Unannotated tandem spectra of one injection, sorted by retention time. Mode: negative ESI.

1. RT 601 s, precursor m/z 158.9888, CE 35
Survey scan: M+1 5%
59.014 999
61.018 52

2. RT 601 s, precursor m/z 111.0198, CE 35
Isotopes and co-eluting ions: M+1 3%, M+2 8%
51.424 419
62.748 433
68.128 426
85.448 385
87.481 464
88.041 484
96.270 465
100.717 445
111.019 999

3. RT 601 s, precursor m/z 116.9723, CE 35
59.013 999
73.029 583
99.050 307
99.925 564

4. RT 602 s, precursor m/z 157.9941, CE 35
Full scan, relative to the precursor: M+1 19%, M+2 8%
59.013 999
60.017 290
103.863 22

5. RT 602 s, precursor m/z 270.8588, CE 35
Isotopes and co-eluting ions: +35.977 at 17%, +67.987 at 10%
59.013 926
93.073 966
136.076 799
137.953 987
203.223 999
255.908 829

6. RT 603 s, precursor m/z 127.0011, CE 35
54.761 116
59.014 999
64.833 122
65.475 122
77.384 133
80.478 132
83.988 135
95.392 125
97.255 143
125.473 138

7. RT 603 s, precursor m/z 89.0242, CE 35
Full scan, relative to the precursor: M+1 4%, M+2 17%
58.667 503
64.882 599
71.861 545
74.567 539
85.369 465
89.024 999

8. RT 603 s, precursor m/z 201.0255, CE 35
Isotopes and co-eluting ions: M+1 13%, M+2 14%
53.914 123
57.929 155
59.014 999
102.953 138
109.872 123
135.940 139
185.113 141

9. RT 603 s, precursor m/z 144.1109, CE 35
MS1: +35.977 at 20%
50.545 467
51.409 615
53.649 530
55.784 502
56.403 449
56.884 436
61.988 999
77.563 475
118.699 526

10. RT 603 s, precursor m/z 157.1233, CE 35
59.014 999

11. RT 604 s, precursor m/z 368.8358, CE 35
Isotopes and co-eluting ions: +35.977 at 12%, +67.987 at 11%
59.014 715
85.077 684
132.946 970
147.959 766
150.003 848
150.015 969
305.373 999

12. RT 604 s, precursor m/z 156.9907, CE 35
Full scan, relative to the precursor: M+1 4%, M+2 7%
59.014 999

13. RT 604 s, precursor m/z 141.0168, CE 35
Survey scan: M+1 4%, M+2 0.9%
59.014 999

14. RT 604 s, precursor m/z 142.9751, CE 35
59.014 999
80.916 43
83.050 23
100.104 26

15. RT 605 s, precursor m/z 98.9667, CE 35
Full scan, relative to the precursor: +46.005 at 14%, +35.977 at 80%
58.979 178
59.013 482
60.993 999
64.471 199
71.355 201
78.373 219
79.765 209
91.225 198

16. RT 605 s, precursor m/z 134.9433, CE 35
59.013 999
107.924 605
118.006 620
129.093 624

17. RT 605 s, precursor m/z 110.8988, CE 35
55.942 796
64.277 966
91.354 987
102.220 999
105.077 769

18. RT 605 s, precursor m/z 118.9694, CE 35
59.014 999

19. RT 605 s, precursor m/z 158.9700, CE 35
59.014 999
60.017 51
61.018 56

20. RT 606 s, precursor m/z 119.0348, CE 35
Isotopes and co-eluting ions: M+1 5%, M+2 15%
59.014 999

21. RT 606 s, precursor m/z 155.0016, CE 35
59.014 999
76.969 28

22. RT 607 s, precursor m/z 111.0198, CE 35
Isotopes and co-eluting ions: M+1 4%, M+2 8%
59.943 352
70.278 363
71.160 395
103.998 377
106.149 381
107.755 406
111.019 999

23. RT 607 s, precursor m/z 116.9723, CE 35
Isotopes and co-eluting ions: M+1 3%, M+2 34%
59.013 999
70.084 332
73.029 531
86.949 384

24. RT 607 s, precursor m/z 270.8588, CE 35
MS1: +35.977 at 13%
56.991 799
76.004 973
80.089 947
89.002 999
125.985 870
160.818 860
168.154 894
198.866 822

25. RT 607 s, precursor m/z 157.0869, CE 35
59.014 999

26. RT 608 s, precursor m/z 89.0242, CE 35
51.017 634
56.813 597
89.024 999

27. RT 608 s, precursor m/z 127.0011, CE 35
50.500 155
53.322 156
57.868 148
59.014 999
61.324 167
63.323 168
88.543 151
89.911 159
97.473 154
119.756 169
123.027 143

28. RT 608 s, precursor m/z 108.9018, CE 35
51.360 854
65.511 999
68.350 914
78.841 738
90.231 787
92.180 839

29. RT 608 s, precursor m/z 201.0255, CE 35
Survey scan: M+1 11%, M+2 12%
56.898 104
59.014 999
87.032 130
106.886 136
192.903 155

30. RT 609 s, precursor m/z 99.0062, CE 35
59.013 430
60.993 999
61.778 239
63.479 218
69.520 234
74.836 209
74.867 250
90.170 230

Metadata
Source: Vibrio cholerae
Mass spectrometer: Thermo Fusion Orbitrap
Sample: method: hilic neg; material: bacterial cells; strain: N16961 background; sample source: Bacterial origin; factor: mutanat
Dataset: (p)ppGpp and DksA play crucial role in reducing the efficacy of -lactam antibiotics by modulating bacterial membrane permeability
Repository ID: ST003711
